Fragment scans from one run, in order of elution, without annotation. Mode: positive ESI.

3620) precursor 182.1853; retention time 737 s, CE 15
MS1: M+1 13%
peak	mass/charge	abundance
1	100.103	9
2	102.919	11
3	137.100	29
4	182.182	83
5	182.188	100

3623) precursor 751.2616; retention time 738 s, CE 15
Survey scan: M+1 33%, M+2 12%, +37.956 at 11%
peak	mass/charge	abundance
1	74.018	48
2	84.073	31
3	287.147	97
4	439.280	43
5	454.712	41
6	489.015	42
7	509.471	45
8	627.245	100
9	710.646	37
10	751.273	85

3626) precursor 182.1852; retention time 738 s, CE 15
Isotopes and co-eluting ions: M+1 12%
peak	mass/charge	abundance
1	84.080	100
2	100.107	50
3	137.101	38
4	145.001	44
5	152.054	24
6	154.115	27
7	165.881	27
8	182.184	35

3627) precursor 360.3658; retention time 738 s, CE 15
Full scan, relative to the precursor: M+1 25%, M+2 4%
peak	mass/charge	abundance
1	60.899	3
2	65.978	3
3	91.047	8
4	128.058	8
5	168.092	4
6	218.860	6
7	263.710	4
8	268.299	30
9	269.300	7
10	360.366	100

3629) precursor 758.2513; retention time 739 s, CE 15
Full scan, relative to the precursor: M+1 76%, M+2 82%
peak	mass/charge	abundance
1	281.049	100
2	282.050	54
3	326.967	33
4	341.010	20
5	341.020	52
6	355.074	27
7	415.045	27
8	529.266	23
9	758.243	42
10	758.261	23

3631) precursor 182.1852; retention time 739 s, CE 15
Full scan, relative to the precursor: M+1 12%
peak	mass/charge	abundance
1	60.090	4
2	83.078	17
3	98.091	11
4	100.103	8
5	120.073	7
6	137.099	10
7	138.107	6
8	157.068	7
9	182.186	100

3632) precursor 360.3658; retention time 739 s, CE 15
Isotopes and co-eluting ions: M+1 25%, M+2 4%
peak	mass/charge	abundance
1	91.047	18
2	92.051	3
3	151.033	5
4	170.147	3
5	215.136	3
6	268.298	54
7	269.299	13
8	270.304	5
9	274.038	9
10	360.368	100

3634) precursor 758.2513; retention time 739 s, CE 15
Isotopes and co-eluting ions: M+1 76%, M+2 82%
peak	mass/charge	abundance
1	207.028	30
2	281.050	100
3	282.054	17
4	283.052	14
5	327.970	21
6	341.020	57
7	355.071	22
8	429.091	13
9	503.125	17
10	758.245	49

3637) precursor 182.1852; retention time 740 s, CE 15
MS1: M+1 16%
peak	mass/charge	abundance
1	70.022	21
2	100.105	19
3	160.080	16
4	165.164	6
5	176.927	8
6	182.182	27
7	182.186	100

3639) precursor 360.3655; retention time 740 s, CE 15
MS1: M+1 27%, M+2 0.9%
peak	mass/charge	abundance
1	91.046	14
2	188.240	11
3	208.135	3
4	209.181	3
5	268.298	36
6	269.299	4
7	269.308	2
8	319.247	4
9	344.923	3
10	360.367	100

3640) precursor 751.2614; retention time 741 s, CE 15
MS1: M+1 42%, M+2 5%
peak	mass/charge	abundance
1	225.152	45
2	293.121	33
3	399.801	49
4	494.701	34
5	612.333	49
6	636.410	30
7	692.923	62
8	707.539	71
9	746.406	77
10	751.258	100

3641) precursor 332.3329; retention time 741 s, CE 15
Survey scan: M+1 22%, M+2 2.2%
peak	mass/charge	abundance
1	58.058	2
2	91.047	20
3	92.050	3
4	142.145	3
5	240.266	50
6	241.263	2
7	241.271	10
8	332.334	100

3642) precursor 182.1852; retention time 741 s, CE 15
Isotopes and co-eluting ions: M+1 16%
peak	mass/charge	abundance
1	81.061	13
2	83.076	10
3	100.106	15
4	115.046	10
5	122.077	6
6	128.955	5
7	136.108	16
8	165.097	13
9	182.186	100

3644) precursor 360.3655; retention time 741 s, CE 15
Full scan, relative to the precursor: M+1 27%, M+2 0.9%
peak	mass/charge	abundance
1	91.047	22
2	178.046	5
3	255.257	4
4	268.292	17
5	268.297	47
6	268.306	13
7	269.303	7
8	295.942	4
9	299.255	3
10	360.366	100

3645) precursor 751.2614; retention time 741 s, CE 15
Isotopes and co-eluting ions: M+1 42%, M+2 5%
peak	mass/charge	abundance
1	229.115	37
2	319.179	49
3	467.567	70
4	559.779	59
5	629.346	34
6	661.402	47
7	661.537	100
8	726.311	36
9	744.837	61
10	751.263	63

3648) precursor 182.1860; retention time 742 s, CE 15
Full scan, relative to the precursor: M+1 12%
peak	mass/charge	abundance
1	100.106	90
2	110.946	18
3	137.104	42
4	167.070	31
5	182.184	100
6	182.190	46

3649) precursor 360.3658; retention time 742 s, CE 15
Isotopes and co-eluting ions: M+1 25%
peak	mass/charge	abundance
1	91.048	16
2	218.852	4
3	268.297	25
4	269.305	8
5	270.303	9
6	293.285	4
7	298.190	2
8	300.108	2
9	331.359	5
10	360.368	100

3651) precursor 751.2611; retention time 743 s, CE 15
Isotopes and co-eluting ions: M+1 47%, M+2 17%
peak	mass/charge	abundance
1	139.081	84
2	309.100	50
3	418.235	45
4	507.447	43
5	627.629	100
6	670.770	44
7	672.198	43
8	674.844	80
9	702.339	44
10	736.344	42

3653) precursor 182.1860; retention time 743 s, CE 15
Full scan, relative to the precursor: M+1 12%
peak	mass/charge	abundance
1	100.103	15
2	100.108	37
3	101.106	10
4	182.183	100

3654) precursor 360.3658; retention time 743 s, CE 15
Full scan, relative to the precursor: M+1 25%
peak	mass/charge	abundance
1	91.047	20
2	217.047	5
3	254.245	3
4	268.300	43
5	269.301	7
6	270.303	5
7	270.309	5
8	325.992	3
9	327.962	2
10	360.366	100

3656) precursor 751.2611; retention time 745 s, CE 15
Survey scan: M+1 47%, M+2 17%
peak	mass/charge	abundance
1	355.131	55
2	367.113	54
3	388.796	39
4	431.520	59
5	499.535	65
6	516.491	39
7	561.273	100
8	738.353	41
9	751.252	65
10	751.271	48

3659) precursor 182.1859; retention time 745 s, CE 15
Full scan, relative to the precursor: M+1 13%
peak	mass/charge	abundance
1	68.933	11
2	69.064	19
3	83.080	53
4	84.975	13
5	101.110	10
6	120.084	32
7	137.848	16
8	153.105	12
9	182.186	100

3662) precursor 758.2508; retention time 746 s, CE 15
peak	mass/charge	abundance
1	147.059	21
2	207.031	9
3	221.081	16
4	281.050	100
5	282.051	21
6	341.018	14
7	342.020	17
8	381.709	11
9	415.042	21
10	758.253	36

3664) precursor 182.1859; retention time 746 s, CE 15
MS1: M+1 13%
peak	mass/charge	abundance
1	69.024	16
2	83.079	31
3	125.073	11
4	182.185	100

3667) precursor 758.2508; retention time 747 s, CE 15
peak	mass/charge	abundance
1	147.061	13
2	149.055	11
3	207.029	19
4	221.081	27
5	281.051	100
6	282.050	24
7	341.020	44
8	342.023	21
9	503.118	15
10	758.240	12

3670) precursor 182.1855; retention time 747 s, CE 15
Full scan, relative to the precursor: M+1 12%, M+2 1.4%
peak	mass/charge	abundance
1	83.077	6
2	147.043	6
3	159.073	29
4	182.187	100

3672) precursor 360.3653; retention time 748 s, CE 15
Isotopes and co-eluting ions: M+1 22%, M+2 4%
peak	mass/charge	abundance
1	65.032	3
2	90.043	6
3	91.048	18
4	137.062	3
5	231.941	12
6	237.276	5
7	268.299	67
8	269.303	11
9	341.183	5
10	360.366	100

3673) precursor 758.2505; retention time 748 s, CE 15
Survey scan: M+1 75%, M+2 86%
peak	mass/charge	abundance
1	147.060	27
2	207.026	19
3	221.078	23
4	281.052	100
5	282.051	31
6	283.879	17
7	299.060	24
8	341.022	71
9	415.042	29
10	758.243	32

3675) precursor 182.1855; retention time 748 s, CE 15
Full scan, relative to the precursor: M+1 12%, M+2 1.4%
peak	mass/charge	abundance
1	83.081	11
2	100.105	36
3	125.103	11
4	182.185	100

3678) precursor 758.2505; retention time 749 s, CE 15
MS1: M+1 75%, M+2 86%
peak	mass/charge	abundance
1	207.027	21
2	221.081	32
3	281.051	100
4	282.047	17
5	341.019	20
6	342.022	15
7	343.018	18
8	429.095	16
9	503.120	20
10	758.245	20

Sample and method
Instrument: Waters SYNAPT G2-S
